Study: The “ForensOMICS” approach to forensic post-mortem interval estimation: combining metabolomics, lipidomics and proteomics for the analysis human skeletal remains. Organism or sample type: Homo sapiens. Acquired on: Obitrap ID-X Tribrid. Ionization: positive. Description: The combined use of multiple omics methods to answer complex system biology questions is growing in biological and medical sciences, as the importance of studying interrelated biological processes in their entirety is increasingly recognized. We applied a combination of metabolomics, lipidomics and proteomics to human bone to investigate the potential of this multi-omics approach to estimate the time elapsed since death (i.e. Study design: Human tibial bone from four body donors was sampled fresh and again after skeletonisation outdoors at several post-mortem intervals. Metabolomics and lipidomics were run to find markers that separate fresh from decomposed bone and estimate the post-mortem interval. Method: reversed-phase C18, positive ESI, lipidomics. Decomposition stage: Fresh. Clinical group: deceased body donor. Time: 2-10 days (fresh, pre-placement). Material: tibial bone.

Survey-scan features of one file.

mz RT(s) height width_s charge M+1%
677.560 343 1.2e6 6 - -
604.498 343 6.8e5 7 - -
633.510 344 2.3e6 12 1 53
812.625 344 1.8e6 19 1 55
592.462 344 1.3e6 5 - -
650.537 344 6.2e5 17 - -
615.497 345 1.2e6 7 1 40
655.492 345 1.1e6 9 - -
839.644 347 1.8e6 15 - -
627.437 347 6.6e5 3 - -
838.640 353 3.3e6 14 - -
814.578 353 2.6e6 5 - -
866.672 353 2.6e6 15 1 52
901.626 353 2.2e6 4 - -
577.745 353 2.2e6 14 3 85
964.713 353 1.9e6 5 - -
854.671 353 1.9e6 30 1 42
1140.819 353 1.9e6 4 - -
1008.740 353 1.9e6 4 - -
861.668 353 1.8e6 7 - -
832.634 353 1.8e6 11 1 38
770.614 353 1.6e6 14 - -
701.560 353 1.4e6 5 - -
1053.770 353 1.3e6 4 - -
834.646 353 1.2e6 14 1 37
636.447 353 1.2e6 5 3 108
923.639 353 1.1e6 6 1 86
986.760 353 1.1e6 9 - -
959.730 353 1.0e6 8 - -
888.112 353 9.7e5 3 - -
665.421 353 9.5e5 7 2 89
761.593 353 9.3e5 12 - -
776.573 353 9.3e5 8 - -
928.742 353 7.8e5 4 - -
804.636 353 7.2e5 14 - -
829.659 353 7.2e5 25 - -
753.974 353 7.1e5 5 - -
953.667 353 6.2e5 15 - -
601.942 354 3.8e6 38 1 17
658.511 354 3.8e6 5 - -
690.496 354 3.4e6 5 - -
858.101 354 3.1e6 6 2 52
794.614 354 3.1e6 13 - -
513.388 354 3.1e6 10 1 17
607.494 354 2.9e6 6 1 48
548.394 354 2.9e6 10 3 78
822.073 354 2.6e6 4 - -
840.654 354 2.5e6 16 - -
879.612 354 2.5e6 5 1 67
535.903 354 2.2e6 15 2 44
533.719 354 2.2e6 34 - -
624.457 354 2.2e6 23 - -
644.495 354 2.1e6 4 1 36
843.586 354 2.0e6 5 2 96
592.420 354 2.0e6 21 - -
876.661 354 1.8e6 5 - -
778.548 354 1.8e6 4 - -
550.420 354 1.8e6 4 - -
629.474 354 1.8e6 6 1 40
424.365 354 1.7e6 5 - -
621.771 354 1.7e6 7 - -
771.052 354 1.7e6 4 - -
519.043 354 1.7e6 6 - -
524.375 354 1.7e6 3 3 80
394.354 354 1.6e6 5 - -
539.051 354 1.6e6 5 3 89
852.656 354 1.5e6 8 - -
527.436 354 1.5e6 5 - -
727.026 354 1.5e6 6 - -
593.089 354 1.4e6 6 - -
580.430 354 1.4e6 7 - -
782.614 354 1.4e6 19 - -
540.448 354 1.4e6 6 - -
422.385 354 1.3e6 2 - -
787.609 354 1.3e6 8 - -
822.574 354 1.2e6 3 - -
496.422 354 1.2e6 6 - -
607.765 354 1.2e6 4 - -
491.877 354 1.1e6 11 - -
466.411 354 1.0e6 3 - -
452.396 354 1.0e6 33 - -
557.445 354 9.9e5 7 - -
747.567 354 9.8e5 5 - -
509.700 354 9.7e5 8 - -
731.961 354 9.7e5 6 - -
713.011 354 9.5e5 7 - -
589.484 354 9.2e5 4 - -
540.411 354 9.1e5 5 - -
628.464 354 9.0e5 4 - -
469.393 354 9.0e5 4 - -
809.633 354 9.0e5 32 - -
628.500 354 8.8e5 4 - -
612.428 354 8.7e5 33 - -
777.585 354 8.6e5 10 - -
989.681 354 8.6e5 2 - -
735.024 354 8.4e5 8 - -
866.599 354 8.2e5 3 - -
687.934 354 8.1e5 7 - -
452.359 354 8.1e5 3 - -
651.791 354 8.0e5 8 - -
